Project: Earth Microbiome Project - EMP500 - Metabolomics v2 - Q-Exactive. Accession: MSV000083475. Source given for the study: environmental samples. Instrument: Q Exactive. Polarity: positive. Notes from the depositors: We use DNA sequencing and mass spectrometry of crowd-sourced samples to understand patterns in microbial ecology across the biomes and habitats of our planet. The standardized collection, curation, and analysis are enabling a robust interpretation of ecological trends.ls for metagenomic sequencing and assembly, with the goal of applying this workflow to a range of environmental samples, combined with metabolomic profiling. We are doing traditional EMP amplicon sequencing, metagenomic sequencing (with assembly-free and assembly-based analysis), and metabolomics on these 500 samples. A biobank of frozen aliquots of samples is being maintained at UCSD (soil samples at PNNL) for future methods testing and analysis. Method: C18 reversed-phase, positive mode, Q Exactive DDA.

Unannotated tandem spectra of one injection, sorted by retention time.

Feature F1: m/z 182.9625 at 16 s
105.0033	3
116.9882	9
134.9988	85
144.9832	9
153.0094	55
162.9938	100
172.9780	17

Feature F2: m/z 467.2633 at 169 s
234.9512	7
348.7988	9
349.7428	7
382.2106	17
389.1735	8
467.2628	100

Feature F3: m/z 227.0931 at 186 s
52.0710	7
65.0493	6
70.0655	14
86.0968	10
90.9765	9
149.0560	7
199.0985	10
210.8924	7
223.0170	8
227.0925	100

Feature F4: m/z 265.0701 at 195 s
60.9436	11
74.9206	13
97.1011	24
107.0489	15
171.0797	17
247.0754	36
265.0671	100

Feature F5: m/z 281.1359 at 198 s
107.0492	61
133.0647	16
145.0648	12
159.0805	2
161.0598	13
175.0758	2
187.0753	24
221.0965	3
235.1120	2
239.1066	7
245.0962	2
263.1062	25
281.1362	100

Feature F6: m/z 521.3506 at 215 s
103.0485	3
278.3460	4
370.2774	4
380.3307	79
398.3420	40
460.2987	14
521.3507	100

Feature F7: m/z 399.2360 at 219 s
59.9153	4
81.9618	5
271.2904	5
272.0793	5
275.9080	5
399.2346	100

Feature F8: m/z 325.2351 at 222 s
144.0985	7
195.0401	12
325.2342	100

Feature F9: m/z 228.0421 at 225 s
50.9829	5
157.0648	9
200.0467	6
228.0421	100

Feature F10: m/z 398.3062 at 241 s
72.0810	12
84.8862	5
102.9259	6
105.0701	8
398.3031	100

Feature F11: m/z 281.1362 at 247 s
73.9088	22
81.0701	50
105.0704	28
111.9824	22
119.0851	26
281.1354	100

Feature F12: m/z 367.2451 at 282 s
72.0813	6
124.0748	5
192.0418	6
229.0754	22
247.0856	8
267.0904	8
289.1454	5
367.2484	100

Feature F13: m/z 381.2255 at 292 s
64.0109	4
70.0655	8
81.0702	12
95.0855	7
105.0703	6
109.1016	8
119.0862	4
121.1013	5
131.0861	5
133.1009	4
135.1170	4
145.1013	6
149.1326	4
157.1017	6
159.1169	12
163.7959	4
171.1173	7
173.1335	6
199.1474	4
205.0336	4
213.1641	5
253.1941	6
255.2110	5
363.2149	6
363.3013	7
376.7686	4
381.2255	100

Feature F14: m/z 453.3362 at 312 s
69.0704	16
81.0703	36
93.0699	20
95.0856	48
105.0699	23
107.0857	38
109.1012	41
119.0856	46
121.1012	48
123.1170	15
131.0855	19
133.1016	48
135.1167	30
145.1010	46
147.1172	30
149.1327	22
159.1168	35
161.1326	31
163.1483	16
171.1168	15
173.1326	28
175.1482	30
177.1637	19
185.1323	23
187.1487	31
189.1633	33
191.1794	23
199.1482	28
201.1638	43
203.1792	19
205.1588	28
213.1638	16
245.1535	20
355.2639	100
407.3300	18
453.3407	59

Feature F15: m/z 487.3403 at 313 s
81.0703	8
95.0856	12
107.0856	11
109.1013	14
119.0856	7
121.1015	8
125.1243	5
151.1125	5
159.1173	6
161.1325	6
175.1483	6
187.1480	8
213.1629	6
254.9324	6
406.8346	6
487.3434	100

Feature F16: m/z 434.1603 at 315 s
278.1761	3
306.0765	22
320.0919	100
321.0981	3
391.1873	4
434.1602	24

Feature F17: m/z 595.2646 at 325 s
69.0702	4
83.0858	7
98.9844	35
107.0495	4
155.0105	100
173.0222	5
211.0364	33
229.0477	14
234.9772	26
275.8956	4
291.0032	17
309.0120	6
556.7168	5

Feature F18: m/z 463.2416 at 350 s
69.0702	3
81.0700	3
95.0856	2
107.0854	2
115.0367	2
120.9662	6
176.9925	64
195.0032	27
251.0294	42
300.2617	10
309.2386	2
371.1962	17
389.2059	4
402.2095	7
419.2161	4
420.2207	26
445.2300	3
445.3300	5
463.2433	100

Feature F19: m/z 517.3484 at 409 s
115.0365	5
158.9815	4
176.9923	100
195.0030	41
251.0292	65
363.2872	5
425.2426	25
443.2548	4
517.3523	42

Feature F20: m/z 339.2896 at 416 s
55.0184	11
55.0548	12
57.0341	7
57.0704	10
67.0547	9
69.0703	22
71.0859	8
73.0288	12
79.0542	5
81.0701	15
83.0858	20
85.1013	5
93.0699	5
95.0856	16
97.1013	14
105.0702	3
107.0855	8
109.1013	10
111.1171	3
121.1015	11
123.1169	9
129.0549	5
135.1170	9
145.1015	3
147.1169	3
149.1329	7
159.1167	5
161.1328	11
173.1327	2
175.1479	2
229.1583	3
251.2568	5
265.2530	4
269.2287	3
321.2581	8
339.2926	100

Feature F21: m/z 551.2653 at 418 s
54.0445	4
99.0614	5
102.9367	5
113.1300	6
155.1472	5
225.1099	15
290.2885	5
339.2226	6
349.2345	26
409.2810	6
551.2650	100

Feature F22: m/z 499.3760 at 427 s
75.0186	3
86.0606	5
302.2462	4
383.3512	8
499.3782	100

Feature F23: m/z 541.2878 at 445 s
124.9376	5
198.9743	100
340.3269	3
341.3268	5
449.2408	44
481.3643	5

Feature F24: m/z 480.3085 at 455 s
57.0103	4
62.9821	5
88.1062	4
97.8594	4
123.1385	4
150.0474	5
168.1127	4
175.0368	28
178.0485	4
306.2777	5
328.2621	23
480.3045	100

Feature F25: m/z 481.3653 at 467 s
202.0347	1
253.1360	1
355.2245	20
481.3654	100

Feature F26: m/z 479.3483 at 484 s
63.0533	4
95.0854	9
97.1011	10
139.0751	12
177.0912	16
194.2475	4
229.8627	6
348.7342	5
479.3518	100

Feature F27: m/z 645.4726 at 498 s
114.9659	4
192.1257	5
203.0640	5
319.2256	12
349.2349	100
599.5089	5
645.4703	42

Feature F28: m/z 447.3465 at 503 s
50.9207	3
55.0548	7
57.0702	8
69.0702	25
71.0859	7
81.0699	12
83.0810	4
83.0857	16
95.0854	12
97.1012	16
109.1012	12
111.1168	7
123.1167	7
125.9765	5
151.0755	14
165.0549	11
165.0915	6
167.0703	100
177.0904	5
181.0856	5
189.0911	4
203.1075	6
205.0865	9
205.1227	4
207.1017	9
217.1229	6
241.9003	4
303.2309	5
429.3369	11
447.3515	58

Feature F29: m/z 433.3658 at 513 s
52.9870	7
77.0318	9
99.8754	8
135.1170	10
154.1218	14
156.8320	8
156.9579	9
208.9762	8
433.3664	100

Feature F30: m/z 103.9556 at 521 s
58.0656	12
60.0812	4
62.9295	100

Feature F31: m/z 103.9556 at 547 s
58.0657	12
62.9295	100

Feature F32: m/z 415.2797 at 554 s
104.9923	100
119.0856	22
355.2582	6
415.2793	65

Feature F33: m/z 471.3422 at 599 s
64.9436	5
67.0121	4
98.1078	5
104.9924	100
119.0079	12
341.3553	6
471.3428	63

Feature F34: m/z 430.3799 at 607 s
62.0887	6
90.9768	21
136.0879	6
158.9644	8
164.0835	39
165.0911	100
189.9271	6
204.7741	6
205.1227	9
226.9508	11
356.7335	6
430.3799	55

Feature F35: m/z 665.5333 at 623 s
90.1203	4
115.0368	11
325.2357	13
378.9807	4
528.9033	4
665.5337	100

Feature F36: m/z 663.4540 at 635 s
57.0704	22
63.9837	5
91.8646	7
327.0769	31
383.1404	50
390.7725	6
439.2038	69
495.2667	100
551.3248	41
555.7419	7
607.3941	11

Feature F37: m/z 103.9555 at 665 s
62.9295	100

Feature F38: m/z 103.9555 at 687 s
62.9295	100

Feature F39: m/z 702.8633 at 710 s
90.9767	54
158.9641	64
226.9516	100
294.9382	4
362.9263	13

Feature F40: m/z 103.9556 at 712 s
58.0656	3
60.0813	5
62.9295	100
